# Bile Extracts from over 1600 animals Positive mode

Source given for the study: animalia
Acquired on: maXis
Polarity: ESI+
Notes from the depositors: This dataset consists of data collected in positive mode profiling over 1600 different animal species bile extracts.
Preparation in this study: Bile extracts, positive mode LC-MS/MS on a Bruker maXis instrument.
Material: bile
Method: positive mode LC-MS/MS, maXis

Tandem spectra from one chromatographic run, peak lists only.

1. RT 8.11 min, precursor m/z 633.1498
633.1493:999
631.4576:27
631.4078:19
630.5153:9
630.4679:8
374.1007:8
373.0838:9
362.0240:18
361.0295:29
360.0221:14
359.0603:15
359.0240:15
358.0625:31
357.0661:71
356.0708:37
355.0698:40
305.0103:9
303.0164:13
302.0601:13
301.0602:37
300.0602:35
299.0646:42
288.0157:12
287.0075:32
286.0119:26
285.0094:27
281.0512:10
264.2745:8
227.0427:25
226.0490:14
225.0461:40
224.0652:24
223.0631:35
184.0699:10
169.0582:8
167.0595:9

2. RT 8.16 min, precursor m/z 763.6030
761.4775:48
760.5275:30
759.5516:29
703.5012:33
580.4648:32
514.4621:37
479.2599:28
414.2668:67
413.2662:476
413.1890:35
395.3029:36
394.2953:268
393.2935:774
381.2854:55
381.2527:42
381.1896:30
378.3046:32
377.3023:499
376.2798:35
375.3209:116
375.2763:69
375.1901:32
373.2950:46
310.2208:34
301.1436:70
230.1100:29
185.0648:66
184.0750:999
184.0298:81
170.9931:42
167.1036:30
157.0851:31
147.0816:28
135.1097:31
126.0759:28
104.0978:30

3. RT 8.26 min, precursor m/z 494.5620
494.5655:999
492.3559:32
491.4110:33
491.3742:89
474.3252:15
431.2807:17
382.3760:20
370.2860:15
298.3526:29
279.8848:16
271.3204:19
270.3159:77
268.2956:17
265.1841:19
252.1820:15
221.1551:17
207.1279:17
207.0141:15
204.0862:16
185.1470:14
184.0745:77
173.1415:17
157.0942:17
147.0992:15
123.0480:19

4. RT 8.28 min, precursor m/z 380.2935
380.2939:999
378.3139:27
362.2881:23
353.3005:43
352.3040:107
322.3082:15
211.0984:14
199.0952:17
198.0914:94
197.0866:43
196.0782:91
184.0758:102
184.0532:31
183.0691:53
182.0914:15
180.0835:17
170.1014:39
169.0819:13
168.0715:28
167.0767:21
157.0835:15
156.0819:60
155.0765:13
149.1272:14
145.1006:14
144.1377:13
144.0729:23
143.0787:15
130.0625:56
110.1016:12

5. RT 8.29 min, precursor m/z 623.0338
623.0319:798
621.4879:45
621.4420:40
619.4409:43
558.0143:331
541.0106:123
540.0070:999
494.0131:34
478.9812:71
477.9875:324
475.9922:173
457.9804:61
455.9882:214
416.9583:47
415.9669:84
413.9812:132
395.9576:42
393.9703:214
391.9710:42
373.9623:47
353.9604:36
351.9624:123
332.9349:34
331.9479:95
329.9562:36
311.9435:46
309.9485:48
291.9433:45
290.9329:37
289.9469:65
287.9498:78
285.9541:36
274.9250:41
269.9403:38
268.9286:35
125.9891:35

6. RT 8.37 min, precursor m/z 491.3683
491.3651:999
489.3883:180
489.3212:120
488.3835:53
455.3984:64
431.3777:54
377.2917:52
365.2139:56
361.1424:52
283.1235:52
270.3015:57
242.2845:64
207.1015:104
206.0681:84
195.0634:62
187.0508:54
184.0687:58
149.1374:76
149.0182:83
137.0860:55
107.0907:87
103.9457:63

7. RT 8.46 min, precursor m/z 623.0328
623.0353:999
621.4669:104
621.3870:41
620.4505:56
559.0236:41
558.0148:295
557.9532:48
541.0074:117
540.0054:918
519.3660:41
478.9847:51
477.9881:449
475.9877:191
475.8913:39
457.9813:74
455.9852:271
435.9864:39
416.9578:92
415.9707:150
413.9801:134
411.9746:40
393.9677:257
393.9196:47
373.9659:65
353.9593:59
352.9474:47
351.9591:88
351.9334:59
331.9588:148
329.9621:40
291.9294:49
289.9423:102
287.9509:59
274.9203:40
269.9293:51
267.9367:44

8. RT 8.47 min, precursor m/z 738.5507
738.5493:999
736.5790:17
736.4333:40
735.5026:49
723.5676:18
683.4805:26
682.4420:23
682.3918:18
567.4090:26
558.4846:19
552.4975:16
552.4606:30
547.3859:20
484.3232:19
459.3129:19
457.3112:18
441.2962:19
421.2591:17
363.2814:16
351.2281:20
349.2184:19
300.9955:17
292.2073:19
285.0341:16
277.1749:17
267.1793:17
260.2313:23
205.0753:19
200.9454:31
191.1906:17
185.0792:22
184.0717:76
170.1070:16
165.0119:19
138.0234:20
95.0778:17

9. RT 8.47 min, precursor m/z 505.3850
505.3847:999
503.3959:831
488.3751:115
485.3411:100
458.4130:126
446.2787:76
389.3266:79
388.3465:83
290.1047:81
270.9272:81
265.9587:78
257.1906:77
256.3069:167
256.2846:89
223.1213:82
221.2220:91
191.1422:79
184.8899:171
160.0014:86
142.0803:100
121.1039:103
109.1065:82
105.0048:98

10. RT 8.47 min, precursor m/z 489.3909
489.3930:999
487.4793:36
487.3599:73
487.1448:40
486.4987:59
374.3152:36
194.1934:35
158.9708:44
149.0138:50
111.1203:42

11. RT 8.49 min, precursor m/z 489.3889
489.3878:999
487.4208:238
487.3891:205
487.3477:115
446.3285:79
445.3690:74
237.0806:96
199.0001:53
184.8849:89
167.0592:98
161.1593:62
149.0319:63
123.1098:56
122.1095:70
105.0656:53
97.0838:63
95.0909:53

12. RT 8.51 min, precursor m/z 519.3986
519.4003:999
517.3944:836
517.3356:349
516.3915:117
489.3512:105
486.2619:282
451.3232:106
447.3153:130
433.2917:120
419.3226:130
387.3257:103
371.3305:112
337.1440:186
336.2221:103
335.2122:105
298.3450:369
289.2184:115
279.1963:119
270.3214:142
265.1048:115
209.1106:116
198.0516:106
197.0030:106
194.0967:125
193.0905:123
184.8826:99
184.0748:137
172.0052:107
166.0620:105
148.0057:550
147.9747:97
120.0726:125

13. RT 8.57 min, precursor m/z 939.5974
939.5953:999
937.6451:18
937.5760:18
937.1987:26
937.1016:12
936.7432:11
936.1923:15
935.7033:9
935.1769:8
704.4562:8
661.4087:19
563.2347:9
547.2667:7
544.2588:12
529.3130:8
527.2623:13
503.3691:12
485.3485:8
481.2086:8
476.3702:8
475.3824:9
472.2536:8
472.2267:7
471.3302:9
471.2362:12
459.3847:7
457.3642:8
457.2978:10
433.3335:9
417.1899:8
415.1765:8
362.8579:8
309.1989:9
226.9503:11
220.1749:8
184.0768:20

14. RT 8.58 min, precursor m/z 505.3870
505.3838:999
503.4091:907
502.3888:75
486.3536:63
475.4010:56
463.3364:59
461.3427:111
457.3712:59
372.1100:66
256.2975:129
249.1568:55
236.2390:83
227.0573:68
226.9570:55
219.1345:55
199.0792:67
182.1048:58
169.0268:63
145.1086:59
137.0551:72

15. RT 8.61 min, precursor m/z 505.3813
503.5016:125
503.4026:999
503.3475:466
502.4147:126
502.3274:96
488.4590:91
472.3696:85
468.3968:86
463.3633:88
445.2567:144
443.4072:93
443.3787:82
437.3599:114
333.2700:82
273.1545:113
264.2752:86
211.0912:86
209.0721:108
201.1641:118
191.1062:88
184.8862:243
137.0785:82
135.0038:174

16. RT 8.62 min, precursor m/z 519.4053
519.4029:999
517.5017:102
517.4188:465
517.2856:77
516.3970:145
486.2622:147
391.3117:53
324.8229:57
299.3547:56
298.3474:170
291.1943:58
270.3168:202
264.2698:72
247.9476:51
241.1080:53
223.0836:50
209.1229:62
193.1169:48
184.8939:66
177.0878:77
165.0335:54
148.0067:347
143.0875:50
108.0245:50

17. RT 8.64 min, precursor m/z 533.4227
531.4731:429
531.4130:999
531.3610:530
531.2639:264
530.3921:165
503.4154:207
500.4001:187
465.2296:205
463.3722:491
463.2653:175
459.3843:340
433.3368:212
432.3574:259
419.2771:175
405.4904:185
291.2081:197
282.2738:195
269.1394:165
209.1205:165
200.9482:360
158.9534:192
153.0513:434
139.0027:180
135.0096:165
133.0873:182
128.0740:197
95.0786:242

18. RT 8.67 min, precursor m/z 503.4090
503.4086:999
501.4019:230
486.3868:39
464.2894:48
463.3576:38
461.3425:50
459.3220:37
435.3224:50
389.2747:34
253.2103:36
252.8754:38
229.1593:38
208.0549:35
204.1093:34
184.8911:126
147.1163:44
124.0825:33
121.1034:41

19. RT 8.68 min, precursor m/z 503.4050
503.4016:999
501.4125:320
501.3441:112
500.3862:55
465.3315:54
445.3669:60
435.3230:84
435.2947:75
301.2179:49
252.8725:68
251.0916:56
236.0918:56
189.1607:53
184.8849:178
184.8438:57
153.0572:50
146.0767:56
121.1096:57
121.0888:60

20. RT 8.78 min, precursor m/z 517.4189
517.4160:999
515.5087:42
515.4428:76
515.4064:102
515.3553:91
459.2901:55
377.3052:42
304.1326:40
284.2430:41
244.1608:41
226.9487:56
207.1107:48
173.1151:45
159.1006:41
148.0052:72

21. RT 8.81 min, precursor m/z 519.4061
519.4001:770
517.4168:999
517.3044:71
516.9686:55
516.3825:60
499.4404:52
487.3658:58
486.2618:214
480.3622:48
475.3232:68
351.1718:63
298.3499:58
271.2411:52
270.3116:60
225.1090:93
187.0928:48
184.0793:68
160.1205:58
148.0027:272
147.9638:52
105.0718:49
97.0682:48

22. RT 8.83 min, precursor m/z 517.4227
517.4202:999
515.4982:42
515.4409:155
515.3904:135
515.3414:47
514.3882:37
501.4162:44
457.4216:47
252.1654:42
189.1369:36
184.8936:46
148.0050:75

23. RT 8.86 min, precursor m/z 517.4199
517.4194:999
515.5507:51
515.4517:171
515.4075:135
515.3392:46
501.4046:47
477.3547:56
468.3737:48
457.3128:51
447.3677:48
445.4000:46
419.3443:43
417.3316:52
275.1940:48
273.2591:46
248.2098:44
223.1700:43
168.0664:67
151.1156:43
148.0073:65

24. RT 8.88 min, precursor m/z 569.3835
569.3826:999
567.5466:37
567.4457:32
567.3696:24
566.6327:22
566.5660:79
566.4995:18
506.4056:18
501.4091:28
499.3457:18
402.2018:29
401.1816:62
389.2089:17
329.1754:20
312.3199:20
284.2839:19
283.2630:24
226.9554:42
226.9162:17
158.9636:25
153.0580:19
109.0665:17
95.0914:20

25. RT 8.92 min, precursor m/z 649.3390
649.3425:999
647.5024:368
647.3826:89
646.5198:180
646.4754:154
646.4277:54
645.5001:36
616.4688:38
585.5077:56
583.4392:41
561.4549:35
559.4624:36
559.4008:51
547.4211:73
547.3745:60
545.4092:51
533.3962:42
513.3446:35
491.3456:36
475.3778:48
475.3551:35
461.3593:45
447.3383:41
445.3378:34
417.3137:35
349.2159:46
323.1604:40
307.2100:35
265.1423:50
253.0949:49
237.1025:40
233.1888:37
207.1016:47
183.1453:45
158.9558:38
153.0839:36

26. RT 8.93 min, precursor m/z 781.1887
781.1874:999
779.5619:11
779.5250:8
778.5585:7
778.4957:6
777.5497:9
430.0852:8
429.0814:9
374.0878:12
373.0781:14
372.1069:9
371.1082:7
361.0302:12
360.9931:11
360.0120:6
359.0267:16
358.0689:12
357.0758:19
356.0741:28
356.0397:8
355.0641:23
302.0598:10
301.0609:21
301.0176:6
300.0670:18
299.0576:20
285.0104:12
282.0453:7
265.1386:6
227.0387:7
225.0663:6
225.0423:8
224.0646:9
223.0644:12
184.0764:9
167.0603:6

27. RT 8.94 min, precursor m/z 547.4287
547.4277:999
545.4543:669
545.4182:416
545.2750:115
545.2244:36
544.4918:35
544.4151:33
544.2790:200
532.4178:40
528.4294:51
507.4759:30
507.3970:31
501.4197:33
488.4396:32
485.3522:30
447.3383:35
431.3453:45
431.1992:71
412.3144:35
411.3296:56
405.2856:35
404.7971:31
312.1939:35
308.2497:30
299.3081:46
298.3498:190
298.2455:34
296.3280:32
293.1754:32
251.1731:40
236.2234:34
179.0766:33
161.0580:34
154.0263:30
109.1002:41

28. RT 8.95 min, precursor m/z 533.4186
533.4257:749
531.4355:999
531.2726:35
531.1873:37
530.4720:69
530.4357:70
530.2675:40
518.2958:34
517.4526:33
473.4061:54
473.3340:35
447.3799:36
432.3536:44
431.3537:54
431.3319:45
426.7912:40
390.2779:32
347.2538:40
299.0693:36
270.2365:38
265.1067:40
238.0892:34
195.0982:41
149.0262:39
123.1202:69
106.9851:33
105.0015:131
95.0782:41

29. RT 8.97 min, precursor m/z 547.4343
547.4358:999
545.5666:45
545.4564:791
545.3553:133
545.2759:107
544.4672:86
544.4150:56
544.2668:168
544.1917:44
504.4060:72
445.3816:43
411.3200:60
298.3404:211
298.3122:78
291.2078:51
283.7602:42
265.0844:50
210.1850:43
185.1216:44
150.1349:40
131.0897:54

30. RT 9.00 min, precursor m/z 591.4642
591.4695:795
589.4637:999
589.3467:212
588.4885:141
588.4485:385
571.3841:64
528.3912:54
517.4237:77
489.3921:149
489.3469:95
487.3894:88
475.3734:103
473.3709:56
459.3950:91
365.1900:61
363.2615:56
362.2802:55
351.2202:71
335.2293:56
321.1983:83
307.1844:59
295.1897:65
285.2352:59
279.1933:69
279.1635:59
265.1864:139
265.1488:76
252.8838:82
251.1183:81
249.1810:69
237.1864:56
237.1552:80
216.9277:73
209.1196:98
195.0989:144
181.0845:99

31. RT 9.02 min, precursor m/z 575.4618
575.4703:999
573.4814:656
573.4406:633
573.3461:72
572.4636:79
572.4236:77
545.4177:62
517.4012:86
505.3068:60
504.3863:76
503.4106:68
489.3976:56
489.3654:64
477.3904:63
475.3781:123
475.3405:57
473.3945:88
461.3545:54
445.3786:73
407.2904:59
391.2662:80
361.0338:80
335.2183:59
327.2411:57
307.1842:57
285.3279:54
237.1146:73
223.0866:112
200.9549:105
195.0642:67
193.1603:57
181.0789:57
163.0965:73
113.0908:53
111.0806:59
102.9600:61

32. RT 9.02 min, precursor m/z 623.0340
623.0318:901
621.4917:156
620.4927:101
620.4484:125
619.4961:112
619.4549:109
602.0298:73
560.0208:63
558.0067:301
541.0107:71
540.0076:999
478.9932:77
477.9894:341
475.9924:349
457.9982:96
455.9926:174
415.9712:177
413.9761:227
393.9748:208
371.9492:70
351.9681:78
343.2297:75
340.3494:87
332.9504:104
331.9537:145
329.9671:103
311.2917:95
295.1275:60
292.9221:83
290.9294:105
289.9292:64
287.9483:59
269.9391:82
247.9336:69
216.9252:125
184.9703:63

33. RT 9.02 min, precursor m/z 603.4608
601.6026:57
601.4791:999
601.3620:139
600.5591:146
600.4819:92
600.4156:55
587.5396:66
544.2715:91
535.4329:53
533.4335:55
529.4268:61
518.4730:70
515.4335:161
471.4115:51
463.3235:68
419.3394:74
365.2208:52
349.2133:72
347.2507:66
340.2342:54
333.2381:67
299.1784:57
277.2133:51
235.0999:60
223.1323:67
209.0748:60
206.1514:53
200.9348:55
193.1105:54
193.0849:90
163.0722:53
123.0856:51
120.9924:57

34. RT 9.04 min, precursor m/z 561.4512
561.4462:999
559.4507:464
559.3450:96
559.3037:66
558.4396:59
540.4498:59
489.3725:51
449.2638:47
431.3007:83
351.2843:91
347.2734:51
324.1575:46
293.1315:58
242.8503:51
226.9527:51
226.9188:48
152.0457:51
131.0644:49

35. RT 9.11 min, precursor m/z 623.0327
623.0344:999
621.4680:228
620.4818:196
620.4192:74
619.4920:207
601.9921:56
558.0198:328
557.3415:74
553.4167:79
541.0078:180
540.0026:805
477.9899:489
475.9917:272
469.8119:60
455.9841:256
415.9684:158
413.9772:159
394.9760:80
393.9635:178
353.9648:131
352.9386:62
351.9563:93
331.9581:145
329.9615:68
311.9400:91
311.2976:61
291.9324:88
289.9509:111
289.9300:82
287.9550:145
269.9396:64
245.9344:56
226.9536:97
182.9772:57
158.9669:66
125.9886:68

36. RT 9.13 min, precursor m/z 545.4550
545.4522:999
543.5808:43
543.4635:296
543.3864:56
543.2596:58
542.5261:91
515.3864:51
479.3034:49
473.4012:51
471.4196:47
446.3792:44
445.3317:49
328.1453:43
305.2810:43
233.2024:48
184.0860:55
182.8945:51
158.9613:52
135.0069:193

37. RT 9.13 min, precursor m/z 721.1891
721.1828:999
719.5677:286
719.5084:210
718.6043:124
718.5608:116
718.5251:118
718.2975:58
717.5618:118
717.5172:217
655.5042:86
631.4635:64
585.4484:80
584.3380:71
545.4919:68
474.4096:62
439.2872:64
361.0361:69
359.0418:82
358.0716:71
357.0772:119
355.0676:114
350.2069:58
342.0192:58
335.2143:68
323.1644:60
265.1521:71
253.1319:76
237.0762:212
226.9575:65
226.9168:58
223.0975:63
223.0681:61
209.1174:62
184.0725:120
158.9700:73
149.1406:80

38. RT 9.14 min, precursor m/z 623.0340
623.0311:999
621.4955:209
621.3959:195
620.6307:73
620.5021:141
620.4697:137
619.5126:158
558.0175:177
557.9424:83
541.0066:159
540.0074:809
539.9211:95
478.9928:87
477.9944:347
475.9893:293
455.9969:174
437.3393:70
416.9605:68
415.9688:194
414.9494:69
413.9728:96
393.9773:278
353.9610:92
351.9678:167
341.2077:66
331.9581:138
311.9472:70
309.9436:69
290.9283:81
289.9478:167
269.9495:72
267.9293:72
245.9334:70
226.9506:89
216.9289:67
125.9875:87

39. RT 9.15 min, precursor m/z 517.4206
517.4254:999
515.4354:229
515.3914:81
515.3231:77
499.3833:59
489.3663:65
299.0566:59
216.9300:59
160.0730:56

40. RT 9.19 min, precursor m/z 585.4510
585.4543:999
583.5910:102
583.4722:201
583.4252:193
583.3363:49
582.6010:151
573.9659:47
571.4644:53
565.4582:55
543.4740:82
527.3736:48
515.4511:56
501.4253:62
311.2655:77
207.1071:63
164.0835:50
145.0308:47
109.1045:98
95.0877:82
